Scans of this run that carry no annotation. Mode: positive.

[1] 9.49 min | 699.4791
S over 30%: 699.476
W up to 10%: 99.084 / 117.091 / 175.136 / 184.073 / 601.519 / 605.556

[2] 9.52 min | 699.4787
S over 30%: 699.478
W up to 10%: 117.093 / 184.074 / 186.128 / 389.251 / 447.283 / 505.340 / 563.376 / 599.502

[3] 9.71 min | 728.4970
S over 30%: 184.074 / 728.496
W up to 10%: 117.090 / 124.996 / 175.135 / 185.079 / 186.127 / 233.174 / 389.254 / 447.297 / 563.376 / 621.415

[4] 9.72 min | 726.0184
S over 30%: 184.074 / 389.258 / 551.501 / 563.376
M 10 to 30%: 117.088

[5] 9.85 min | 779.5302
S over 30%: 184.074
M 10 to 30%: 779.535
W up to 10%: 185.075 / 605.548

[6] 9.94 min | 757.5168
S over 30%: 184.073 / 757.518
W up to 10%: 185.078

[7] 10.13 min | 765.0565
S over 30%: 184.073
M 10 to 30%: 577.522 / 629.554
W up to 10%: 87.045 / 108.088 / 115.075 / 117.091 / 164.008 / 175.135 / 185.079 / 233.173 / 341.310 / 578.523 / 627.543 / 762.597

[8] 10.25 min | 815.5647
S over 30%: 184.074 / 815.560
M 10 to 30%: 631.566 / 632.571
W up to 10%: 185.076 / 627.532 / 628.537 / 812.614 / 813.626

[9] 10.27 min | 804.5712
S over 30%: 184.074
M 10 to 30%: 745.627 / 802.629
W up to 10%: 80.948 / 117.089 / 175.133 / 185.075 / 233.175 / 389.252 / 447.291 / 505.333 / 563.378 / 621.423 / 679.462 / 746.631 / 795.533 / 800.863 / 801.184 / 802.057

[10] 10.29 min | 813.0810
S over 30%: 184.074
M 10 to 30%: 631.567
W up to 10%: 185.076 / 627.530 / 810.596

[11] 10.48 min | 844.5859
S over 30%: 844.580
W up to 10%: 99.079 / 115.075 / 117.093 / 123.055 / 157.106 / 175.133 / 184.074 / 186.123 / 233.174 / 241.129 / 273.183 / 389.249 / 447.297 / 448.303 / 467.403 / 505.342 / 563.374 / 621.412 / 679.466 / 737.507 / 795.547

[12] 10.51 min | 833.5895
S over 30%: 117.092 / 184.073 / 447.296 / 737.507
M 10 to 30%: 115.075 / 157.105 / 175.135 / 186.125 / 233.176 / 387.237 / 389.250 / 448.298 / 505.333 / 563.376 / 621.417 / 677.441 / 679.454 / 680.455 / 795.539 / 830.557
W up to 10%: 99.080 / 830.068

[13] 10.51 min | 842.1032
S over 30%: 117.093 / 123.056 / 157.102 / 157.123 / 175.129 / 184.075 / 215.146 / 241.131 / 447.291 / 505.334 / 563.375 / 621.419 / 679.471
M 10 to 30%: 99.081 / 115.078 / 186.127 / 207.997 / 389.253 / 564.378 / 737.504 / 795.547 / 796.543

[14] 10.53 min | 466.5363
S over 30%: 466.535
W up to 10%: 270.312 / 463.305

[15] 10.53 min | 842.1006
S over 30%: 117.091 / 123.057 / 184.075 / 186.124 / 447.288 / 505.341 / 563.383 / 621.417 / 737.505
M 10 to 30%: 157.105 / 175.135 / 233.173 / 241.132 / 273.185 / 313.203 / 331.214 / 389.258 / 467.410 / 679.456 / 738.515 / 790.523 / 795.537

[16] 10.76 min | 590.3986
S over 30%: 590.397
W up to 10%: 389.253 / 587.408 / 587.555

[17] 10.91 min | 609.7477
S over 30%: 609.747
W up to 10%: 280.265 / 282.286 / 310.308 / 313.200 / 389.254 / 409.271 / 505.331

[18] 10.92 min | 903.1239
S over 30%: 903.125
W up to 10%: 117.090 / 157.104 / 175.131 / 181.076 / 186.124 / 233.176 / 331.211 / 389.252 / 447.299 / 448.291 / 505.334 / 563.378 / 564.381 / 621.419 / 622.432 / 679.461 / 737.504 / 738.507 / 795.542 / 796.556 / 901.608

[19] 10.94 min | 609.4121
S over 30%: 609.412
W up to 10%: 297.295 / 310.313 / 409.273 / 467.787 / 606.434

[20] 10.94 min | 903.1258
S over 30%: 903.123
W up to 10%: 117.092 / 157.102 / 175.136 / 186.123 / 206.139 / 215.146 / 244.169 / 389.250 / 447.289 / 505.332 / 563.380 / 603.536 / 621.411 / 679.457 / 680.468 / 737.506 / 738.510 / 795.541 / 796.537 / 853.592 / 901.604

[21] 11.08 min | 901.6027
S over 30%: 901.599
W up to 10%: 87.044 / 417.245 / 418.247 / 475.287 / 533.330 / 591.372 / 603.532 / 649.413 / 707.453 / 708.463 / 765.489 / 823.542 / 881.568 / 897.747 / 899.612

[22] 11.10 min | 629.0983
S over 30%: 629.096
W up to 10%: 108.090 / 467.316 / 496.334 / 621.404

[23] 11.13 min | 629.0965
S over 30%: 629.094
W up to 10%: 175.132 / 389.248 / 438.787 / 447.297 / 467.312 / 621.417

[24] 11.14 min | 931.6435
S over 30%: 931.645
W up to 10%: 117.091 / 157.123 / 186.128 / 447.294 / 505.339 / 621.424 / 679.463 / 680.466 / 737.509 / 738.510 / 795.556 / 929.160

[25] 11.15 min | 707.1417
S over 30%: 707.143
W up to 10%: 705.441

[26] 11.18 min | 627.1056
S over 30%: 389.252 / 409.269 / 438.786 / 467.304 / 563.380 / 624.036
M 10 to 30%: 313.202 / 342.224 / 351.229 / 409.769 / 447.292 / 496.841 / 505.310 / 505.336 / 621.415 / 622.421 / 623.033

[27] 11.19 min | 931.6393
S over 30%: 931.643
W up to 10%: 99.081 / 117.091 / 175.135 / 186.126 / 215.144 / 244.165 / 389.257 / 447.289 / 505.331 / 563.384 / 603.536 / 621.418 / 679.468 / 680.456 / 737.498 / 738.500 / 795.545 / 796.557 / 853.595 / 911.628

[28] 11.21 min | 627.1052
S over 30%: 389.249 / 409.264 / 409.776 / 438.282 / 467.306 / 467.814 / 505.337 / 563.376 / 603.407 / 624.037
M 10 to 30%: 186.120 / 447.295 / 496.329 / 525.344 / 542.005

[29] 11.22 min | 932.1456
S over 30%: 930.620 / 932.141
W up to 10%: 87.045 / 157.100 / 157.122 / 175.133 / 186.133 / 215.148 / 273.183 / 447.290 / 505.335 / 563.377 / 603.545 / 621.418 / 649.411 / 679.460 / 680.461 / 737.500 / 795.546 / 853.591 / 911.625 / 930.162

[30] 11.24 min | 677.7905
S over 30%: 677.791
W up to 10%: 482.318

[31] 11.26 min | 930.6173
S over 30%: 930.617
W up to 10%: 87.043 / 115.076 / 117.092 / 186.124 / 200.123 / 417.243 / 475.262 / 505.328 / 533.317 / 591.371 / 649.413 / 707.451 / 737.496 / 823.530 / 881.568 / 928.654

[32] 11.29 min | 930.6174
S over 30%: 930.616
W up to 10%: 87.045 / 157.123 / 200.125 / 475.288 / 591.373 / 603.534 / 823.540 / 928.661

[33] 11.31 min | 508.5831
S over 30%: 508.581
W up to 10%: 170.094 / 506.564

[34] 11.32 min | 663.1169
S over 30%: 663.117
W up to 10%: 381.381 / 647.647

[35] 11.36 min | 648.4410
S over 30%: 264.267 / 648.443
W up to 10%: 252.272 / 265.275 / 282.274 / 389.246 / 447.299 / 505.330 / 563.378 / 632.645

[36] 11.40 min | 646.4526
S over 30%: 264.269
M 10 to 30%: 282.281 / 371.238 / 380.250 / 389.256 / 563.384 / 621.402
W up to 10%: 117.091 / 265.275 / 313.198 / 409.268 / 409.768 / 438.790 / 447.300 / 466.303 / 467.309 / 496.326 / 525.358 / 525.849 / 632.635

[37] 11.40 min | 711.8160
S over 30%: 711.484 / 711.812 / 712.150

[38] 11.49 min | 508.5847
S over 30%: 508.582
M 10 to 30%: 241.133
W up to 10%: 149.133 / 170.093 / 505.335

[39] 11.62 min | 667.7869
S over 30%: 667.792
W up to 10%: 99.083 / 117.096 / 380.243 / 389.252 / 409.270 / 438.292 / 438.793 / 447.294 / 467.308 / 496.832 / 505.336 / 525.363

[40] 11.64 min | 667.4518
S over 30%: 667.452
W up to 10%: 87.044 / 117.089 / 175.137 / 186.123 / 389.256 / 394.246 / 409.265 / 438.290 / 438.788 / 447.296 / 467.806 / 505.330 / 525.345 / 533.338 / 563.374 / 651.433 / 665.455

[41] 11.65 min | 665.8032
S over 30%: 117.090 / 175.133 / 322.197 / 351.224 / 371.239 / 380.254 / 389.254 / 394.744 / 409.275 / 447.300 / 452.787 / 467.304 / 505.335 / 651.767

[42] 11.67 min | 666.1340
S over 30%: 87.045 / 135.971 / 313.204 / 322.210 / 389.255 / 409.265 / 423.269 / 438.800 / 447.291 / 467.322 / 496.325 / 496.836 / 505.335 / 563.381 / 621.415 / 664.479

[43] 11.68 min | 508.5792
S over 30%: 508.580
W up to 10%: 121.068 / 241.129 / 506.564

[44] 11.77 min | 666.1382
S over 30%: 313.206 / 331.208 / 409.263 / 439.199 / 447.290 / 467.305 / 495.267 / 496.273 / 496.327 / 505.327 / 551.333 / 607.384 / 621.406
M 10 to 30%: 438.288 / 552.310 / 664.458

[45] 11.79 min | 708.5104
S over 30%: 495.267 / 551.328 / 552.329 / 607.391 / 608.395 / 663.454 / 664.456
M 10 to 30%: 496.270 / 665.458
W up to 10%: 439.207 / 497.282 / 553.337 / 609.398 / 663.334 / 708.510

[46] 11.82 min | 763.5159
S over 30%: 101.071

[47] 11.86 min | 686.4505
S over 30%: 686.446
W up to 10%: 533.327 / 671.098 / 683.426

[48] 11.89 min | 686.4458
S over 30%: 686.445
W up to 10%: 380.756 / 409.281 / 409.763 / 505.346 / 533.325 / 622.420 / 671.107 / 683.444

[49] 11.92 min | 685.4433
S over 30%: 685.436
W up to 10%: 157.103 / 313.192 / 438.276 / 438.799 / 467.303 / 476.284 / 496.833 / 563.383 / 612.406 / 683.376 / 683.426

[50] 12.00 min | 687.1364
S over 30%: 687.137
M 10 to 30%: 685.435
W up to 10%: 233.174 / 380.250 / 409.261 / 438.290 / 438.793 / 447.295 / 505.339 / 525.853 / 563.377 / 621.414 / 679.456 / 683.429

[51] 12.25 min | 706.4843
S over 30%: 706.482
W up to 10%: 389.250 / 409.267 / 563.374

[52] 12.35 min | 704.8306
S over 30%: 117.094 / 409.263 / 438.291 / 439.286 / 448.288 / 679.452

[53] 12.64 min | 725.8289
S over 30%: 725.832
M 10 to 30%: 685.434
W up to 10%: 686.433

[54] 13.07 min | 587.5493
S over 30%: 587.549
W up to 10%: 587.731

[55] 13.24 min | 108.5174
S over 30%: 57.937 / 87.005 / 88.004 / 90.948 / 97.012 / 99.947 / 101.950 / 106.014

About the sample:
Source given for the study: food metagenome
Acquired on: maXis
Preparation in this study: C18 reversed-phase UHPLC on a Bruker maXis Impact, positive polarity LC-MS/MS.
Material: Salmon
Method: maXis Impact C18 RP-UHPLC positive mode
Setting: food
Rerun: yes
Dataset: GFOP CMI workshop test data
Keywords: CMI workshop
Accession: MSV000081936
